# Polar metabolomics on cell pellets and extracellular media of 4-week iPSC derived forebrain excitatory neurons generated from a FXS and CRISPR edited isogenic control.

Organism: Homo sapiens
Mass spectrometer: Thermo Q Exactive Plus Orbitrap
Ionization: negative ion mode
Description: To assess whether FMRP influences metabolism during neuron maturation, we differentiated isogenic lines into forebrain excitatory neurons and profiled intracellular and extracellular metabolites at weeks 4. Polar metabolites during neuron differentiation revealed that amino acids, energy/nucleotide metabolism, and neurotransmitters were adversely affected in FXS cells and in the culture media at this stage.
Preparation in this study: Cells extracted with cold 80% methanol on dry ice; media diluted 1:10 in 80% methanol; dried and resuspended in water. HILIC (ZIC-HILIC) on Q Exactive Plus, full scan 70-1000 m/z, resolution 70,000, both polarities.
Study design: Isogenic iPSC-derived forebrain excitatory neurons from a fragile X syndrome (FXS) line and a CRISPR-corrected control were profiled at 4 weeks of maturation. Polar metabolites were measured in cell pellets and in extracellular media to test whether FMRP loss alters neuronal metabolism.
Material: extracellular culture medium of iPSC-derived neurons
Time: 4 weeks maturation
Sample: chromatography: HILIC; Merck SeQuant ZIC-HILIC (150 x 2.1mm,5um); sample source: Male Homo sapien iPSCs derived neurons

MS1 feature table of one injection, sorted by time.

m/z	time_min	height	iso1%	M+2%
154.025	14.21	2.4e5	-	-
222.063	14.21	2.2e5	-	-
193.036	14.21	2.1e5	-	-
111.055	14.24	1.5e6	-	-
139.050	14.24	1.4e6	-	-
138.030	14.24	1.4e6	-	-
147.030	14.24	1.3e6	-	-
204.089	14.24	1.3e6	-	-
140.046	14.24	1.2e6	-	-
74.023	14.24	1.2e6	-	-
108.055	14.24	1.2e6	-	-
114.018	14.24	1.2e6	-	-
134.071	14.24	1.1e6	-	-
160.062	14.24	1.1e6	-	-
94.029	14.24	1.1e6	-	-
135.019	14.24	9.8e5	-	-
110.024	14.24	9.1e5	-	-
162.078	14.24	9.0e5	-	-
149.035	14.24	9.0e5	-	-
96.055	14.24	8.8e5	-	-
135.067	14.24	8.7e5	-	-
137.046	14.24	8.3e5	-	-
165.077	14.24	8.1e5	-	-
127.050	14.24	7.9e5	-	-
112.039	14.24	7.7e5	-	-
104.024	14.24	7.6e5	-	-
153.030	14.24	6.3e5	-	-
97.003	14.24	6.0e5	-	-
126.030	14.24	5.9e5	-	-
117.045	14.24	5.8e5	-	-
168.041	14.24	5.7e5	-	-
79.029	14.24	5.6e5	-	-
155.045	14.24	5.6e5	-	-
100.003	14.24	5.3e5	-	-
94.040	14.24	5.1e5	-	-
218.104	14.24	5.0e5	-	-
206.068	14.24	4.8e5	-	-
115.050	14.24	4.7e5	-	-
141.066	14.24	4.3e5	-	-
167.045	14.24	4.2e5	-	-
93.045	14.24	4.2e5	-	-
126.019	14.24	4.2e5	-	-
129.029	14.24	4.0e5	-	-
153.066	14.24	3.8e5	-	-
137.071	14.24	3.8e5	-	-
186.041	14.24	3.6e5	-	-
106.036	14.24	3.5e5	-	-
181.072	14.24	3.3e5	-	-
216.052	14.24	3.2e5	-	-
195.052	14.24	3.2e5	-	-
96.044	14.24	2.9e5	-	-
204.077	14.24	2.8e5	-	-
165.030	14.24	2.8e5	-	-
96.019	14.24	2.5e5	-	-
205.073	14.26	1.3e6	-	-
176.046	14.26	1.3e6	-	-
210.078	14.26	1.2e6	-	-
185.083	14.26	1.1e6	-	-
196.062	14.26	1.1e6	-	-
159.030	14.26	1.1e6	-	-
199.062	14.26	1.0e6	-	-
161.082	14.26	1.0e6	-	-
212.094	14.26	1.0e6	-	-
225.089	14.26	9.7e5	-	-
183.067	14.26	9.3e5	-	-
241.084	14.26	9.0e5	-	-
226.073	14.26	9.0e5	-	-
217.073	14.26	8.9e5	-	-
191.093	14.26	8.9e5	-	-
243.100	14.26	8.6e5	5	-
190.062	14.26	8.4e5	-	-
229.084	14.26	8.4e5	-	-
211.073	14.26	8.0e5	-	-
158.071	14.26	8.0e5	-	-
143.035	14.26	7.8e5	-	-
213.078	14.26	7.1e5	-	-
244.084	14.26	6.9e5	-	-
115.029	14.26	6.9e5	-	-
147.055	14.26	6.8e5	-	-
176.082	14.26	6.7e5	-	-
215.093	14.26	6.4e5	-	-
123.030	14.26	6.3e5	-	-
242.105	14.26	6.1e5	-	-
141.030	14.26	6.1e5	-	-
119.035	14.26	5.9e5	-	-
267.100	14.26	5.4e5	-	-
174.041	14.26	5.2e5	-	-
122.071	14.26	5.1e5	-	-
180.041	14.26	4.9e5	-	-
197.083	14.26	4.7e5	-	-
271.095	14.26	4.7e5	-	-
224.094	14.26	4.7e5	-	-
258.100	14.26	4.5e5	-	-
197.058	14.26	4.3e5	-	-
269.116	14.26	4.2e5	-	-
217.084	14.26	4.2e5	-	-
259.095	14.26	4.1e5	-	-
221.068	14.26	3.8e5	-	-
242.068	14.26	3.8e5	-	-
207.052	14.26	3.7e5	-	-
268.096	14.26	3.7e5	-	-
257.116	14.26	3.7e5	-	-
256.084	14.26	3.6e5	-	-
209.068	14.26	3.6e5	-	-
273.111	14.26	3.4e5	-	-
201.041	14.26	3.4e5	-	-
195.067	14.26	3.4e5	-	-
198.042	14.26	3.1e5	-	-
238.084	14.26	3.1e5	-	-
131.060	14.26	3.0e5	-	-
170.072	14.26	3.0e5	-	-
296.127	14.26	2.9e5	-	-
281.116	14.26	2.9e5	-	-
266.116	14.26	2.9e5	-	-
249.089	14.26	2.8e5	-	-
222.078	14.26	2.8e5	-	-
256.095	14.26	2.8e5	-	-
224.058	14.26	2.6e5	-	-
283.095	14.26	2.5e5	-	-
294.111	14.26	2.5e5	9	-
262.095	14.26	2.4e5	-	-
244.120	14.26	2.4e5	-	-
252.089	14.26	2.4e5	-	-
240.100	14.26	2.4e5	-	-
308.127	14.26	2.3e5	7	-
217.109	14.26	2.3e5	-	-
173.065	14.26	2.3e5	-	-
265.085	14.26	2.2e5	14	-
106.016	14.26	2.2e5	-	-
279.100	14.26	2.2e5	13	-
297.111	14.26	2.2e5	-	-
274.095	14.26	2.2e5	-	-
250.085	14.26	2.1e5	-	-
225.078	14.26	2.1e5	-	-
73.016	14.29	6.0e5	-	-
100.998	14.29	2.1e5	-	-
228.089	14.31	1.4e6	-	-
200.094	14.31	1.0e6	-	-
133.059	14.31	9.6e5	-	-
203.057	14.31	9.4e5	-	-
172.051	14.31	9.2e5	-	-
146.054	14.31	8.9e5	-	-
180.077	14.31	7.6e5	-	-
118.004	14.31	7.6e5	-	-
218.068	14.31	7.2e5	-	-
230.068	14.31	6.5e5	-	-
237.089	14.31	6.1e5	-	-
239.105	14.31	5.6e5	-	-
149.054	14.31	5.6e5	-	-
146.046	14.31	5.3e5	-	-
134.046	14.31	5.0e5	-	-
108.044	14.31	4.7e5	-	-
231.089	14.31	4.1e5	-	-
145.040	14.31	4.1e5	-	-
92.013	14.31	4.1e5	-	-
156.041	14.31	3.7e5	-	-
192.088	14.31	3.3e5	-	-
112.003	14.31	3.2e5	-	-
106.044	14.31	3.2e5	-	-
123.066	14.31	3.2e5	-	-
229.073	14.31	3.1e5	-	-
139.061	14.31	3.0e5	-	-
239.069	14.31	3.0e5	-	-
245.079	14.31	2.9e5	-	-
124.059	14.31	2.7e5	-	-
269.080	14.31	2.7e5	-	-
280.096	14.31	2.7e5	-	-
119.048	14.31	2.7e5	-	-
179.093	14.31	2.7e5	-	-
93.027	14.31	2.4e5	-	-
197.046	14.31	2.4e5	-	-
228.053	14.31	2.3e5	-	-
185.057	14.31	2.2e5	-	-
233.104	14.31	2.2e5	-	-
192.052	14.31	2.1e5	-	-
247.095	14.31	2.1e5	-	-
190.073	14.33	1.5e6	-	-
174.066	14.33	1.3e6	-	-
135.030	14.33	1.3e6	-	-
200.057	14.33	1.2e6	-	-
179.057	14.33	1.2e6	-	-
151.062	14.33	7.7e5	-	-
155.035	14.33	6.8e5	-	-
199.073	14.33	6.7e5	-	-
192.077	14.33	5.8e5	-	-
170.046	14.33	5.4e5	-	-
186.067	14.33	4.4e5	-	-
188.046	14.33	4.1e5	-	-
108.032	14.33	4.1e5	-	-
188.065	14.33	3.1e5	-	-
165.066	14.33	2.9e5	-	-
166.025	14.33	2.3e5	-	-
203.076	14.33	2.2e5	-	-
270.100	14.33	2.2e5	-	-
220.084	14.36	5.6e5	-	-
147.019	14.36	2.5e5	-	-
121.028	14.41	4.6e5	-	-
73.028	14.41	2.5e5	-	-
123.019	14.45	1.2e6	-	-
117.020	14.45	1.1e6	-	-
232.084	14.45	4.9e5	-	-
243.100	14.45	4.5e5	-	-
255.100	14.45	4.5e5	-	-
244.084	14.45	4.1e5	-	-
240.089	14.45	3.9e5	-	-
239.105	14.45	3.9e5	5	-
267.100	14.45	3.3e5	-	-
253.084	14.45	3.2e5	-	-
258.100	14.45	3.0e5	-	-
259.095	14.45	2.7e5	-	-
119.043	14.45	2.5e5	-	-
221.068	14.45	2.5e5	-	-
257.116	14.45	2.4e5	-	-
121.028	14.48	4.3e5	-	-
133.065	14.50	2.1e5	-	-
134.046	14.53	3.3e5	-	-
121.028	14.65	5.0e5	-	-
117.020	14.67	6.2e5	-	-
76.987	14.69	2.2e5	-	-
117.019	14.74	4.1e5	-	-
180.957	14.79	2.2e5	-	-
187.062	14.94	1.5e6	-	-
133.040	14.94	1.4e6	-	-
161.046	14.94	1.3e6	-	-
177.077	14.94	1.3e6	-	-
146.035	14.94	1.3e6	-	-
202.073	14.94	1.2e6	-	-
173.046	14.94	1.2e6	-	-
144.056	14.94	1.2e6	-	-
111.019	14.94	1.2e6	-	-
150.030	14.94	1.2e6	-	-
97.039	14.94	1.1e6	-	-
164.046	14.94	1.1e6	-	-
146.071	14.94	1.1e6	-	-
116.024	14.94	1.1e6	-	-
178.061	14.94	1.1e6	-	-
138.066	14.94	1.1e6	-	-
166.061	14.94	1.0e6	-	-
123.019	14.94	1.0e6	-	-
173.082	14.94	1.0e6	-	-
152.046	14.94	1.0e6	-	-
191.057	14.94	9.6e5	-	-
117.020	14.94	9.5e5	-	-
139.050	14.94	9.2e5	-	-
214.073	14.94	9.2e5	-	-
94.003	14.94	9.0e5	-	-
135.055	14.94	9.0e5	-	-
205.073	14.94	8.8e5	-	-
120.019	14.94	8.8e5	-	-
96.008	14.94	8.1e5	-	-
140.046	14.94	8.1e5	-	-
174.066	14.94	8.0e5	-	-
147.030	14.94	7.9e5	-	-
138.030	14.94	7.7e5	-	-
135.030	14.94	7.0e5	-	-
188.057	14.94	7.0e5	-	-
158.046	14.94	7.0e5	-	-
199.062	14.94	6.6e5	-	-
134.071	14.94	6.6e5	-	-
203.057	14.94	6.2e5	-	-
135.019	14.94	6.2e5	-	-
210.078	14.94	6.2e5	-	-
96.055	14.94	6.2e5	-	-
176.046	14.94	6.0e5	-	-
200.057	14.94	5.9e5	-	-
158.035	14.94	5.9e5	-	-
203.093	14.94	5.9e5	-	-
159.030	14.94	5.8e5	-	-
137.046	14.94	5.7e5	-	-
89.013	14.94	5.7e5	-	-
98.035	14.94	5.5e5	-	-
76.003	14.94	5.4e5	-	-
190.062	14.94	5.4e5	-	-
217.073	14.94	5.2e5	-	-
174.078	14.94	5.1e5	-	-
149.035	14.94	5.1e5	-	-
118.004	14.94	5.1e5	-	-
213.089	14.94	5.0e5	-	-
119.060	14.94	5.0e5	-	-
176.057	14.94	4.8e5	-	-
200.094	14.94	4.8e5	-	-
160.062	14.94	4.8e5	-	-
151.062	14.94	4.8e5	-	-
212.094	14.94	4.7e5	-	-
211.073	14.94	4.7e5	-	-
183.067	14.94	4.7e5	-	-
164.082	14.94	4.6e5	-	-
100.003	14.94	4.6e5	-	-
115.014	14.94	4.6e5	-	-
156.056	14.94	4.5e5	-	-
255.100	14.94	4.5e5	-	-
127.050	14.94	4.4e5	-	-
218.068	14.94	4.3e5	-	-
162.078	14.94	4.2e5	-	-
126.030	14.94	4.2e5	-	-
158.071	14.94	4.1e5	-	-
142.040	14.94	4.1e5	-	-
207.088	14.94	4.0e5	-	-
115.029	14.94	4.0e5	-	-
230.068	14.94	4.0e5	-	-
192.077	14.94	3.9e5	-	-
104.024	14.94	3.9e5	-	-
189.041	14.94	3.9e5	-	-
141.030	14.94	3.8e5	-	-
176.082	14.94	3.7e5	-	-
79.029	14.94	3.7e5	-	-
123.030	14.94	3.7e5	-	-
213.078	14.94	3.6e5	-	-
165.041	14.94	3.6e5	-	-
229.084	14.94	3.6e5	-	-
168.041	14.94	3.5e5	-	-
146.046	14.94	3.5e5	-	-
117.045	14.94	3.5e5	-	-
76.987	14.94	3.5e5	-	-
212.057	14.94	3.5e5	-	-
144.019	14.94	3.4e5	-	-
153.030	14.94	3.3e5	-	-
220.084	14.94	3.3e5	-	-
97.003	14.94	3.3e5	-	-
84.019	14.94	3.3e5	-	-
215.093	14.94	3.1e5	-	-
271.095	14.94	2.9e5	-	-
227.068	14.94	2.9e5	-	-
207.052	14.94	2.8e5	-	-
174.041	14.94	2.8e5	-	-
94.040	14.94	2.7e5	-	-
258.100	14.94	2.7e5	-	-
234.100	14.94	2.7e5	-	-
188.046	14.94	2.7e5	-	-
182.046	14.94	2.7e5	-	-
174.030	14.94	2.5e5	-	-
187.073	14.94	2.5e5	-	-
126.019	14.94	2.5e5	-	-
178.073	14.94	2.4e5	-	-
217.084	14.94	2.4e5	-	-
206.068	14.94	2.4e5	-	-
141.066	14.94	2.3e5	-	-
129.030	14.94	2.3e5	-	-
186.067	14.94	2.3e5	-	-
72.992	14.94	2.3e5	-	-
227.105	14.94	2.2e5	-	-
215.057	14.94	2.2e5	-	-
268.096	14.94	2.2e5	-	-
218.104	14.94	2.1e5	-	-
257.079	14.94	2.1e5	-	-
164.057	14.94	2.1e5	-	-
192.041	14.94	2.1e5	-	-
172.070	14.94	2.1e5	-	-
233.068	14.94	2.1e5	-	-
198.078	14.96	8.6e5	-	-
179.057	14.96	7.9e5	-	-
108.055	14.96	7.2e5	-	-
185.083	14.96	5.8e5	-	-
177.041	14.96	5.7e5	-	-
135.067	14.96	5.1e5	-	-
165.077	14.96	4.8e5	-	-
185.046	14.96	4.2e5	-	-
170.046	14.96	2.9e5	-	-
180.041	14.96	2.7e5	-	-
119.035	14.96	2.3e5	-	-
201.078	15.06	1.2e6	-	-
216.089	15.06	1.1e6	-	-
184.062	15.06	1.1e6	-	-
190.073	15.06	9.4e5	-	-
151.050	15.06	8.7e5	-	-
228.089	15.06	8.2e5	-	-
108.038	15.06	7.4e5	-	-
225.089	15.06	6.5e5	-	-
196.062	15.06	6.4e5	-	-
161.082	15.06	6.1e5	-	-
162.030	15.06	6.0e5	-	-
232.084	15.06	5.7e5	2	-
155.035	15.06	5.6e5	-	-
172.051	15.06	5.6e5	-	-
241.084	15.06	5.6e5	-	-
133.059	15.06	5.5e5	-	-
143.035	15.06	5.5e5	-	-
191.093	15.06	5.1e5	-	-
169.051	15.06	5.1e5	-	-
255.100	15.06	4.7e5	-	-
226.073	15.06	4.6e5	-	-
219.088	15.06	4.6e5	-	-
182.056	15.06	4.5e5	-	-
230.105	15.06	4.4e5	-	-
244.084	15.06	4.2e5	-	-
243.100	15.06	4.2e5	-	-
194.057	15.06	4.1e5	-	-
240.089	15.06	4.1e5	-	-
199.073	15.06	4.1e5	-	-
242.105	15.06	4.1e5	-	-
253.084	15.06	3.6e5	-	-
167.057	15.06	3.4e5	-	-
246.100	15.06	3.3e5	-	-
237.089	15.06	3.3e5	5	-
258.100	15.06	3.2e5	-	-
267.100	15.06	3.1e5	-	-
239.105	15.06	3.1e5	-	-
215.068	15.06	3.0e5	-	-
188.094	15.06	3.0e5	-	-
197.083	15.06	2.9e5	-	-
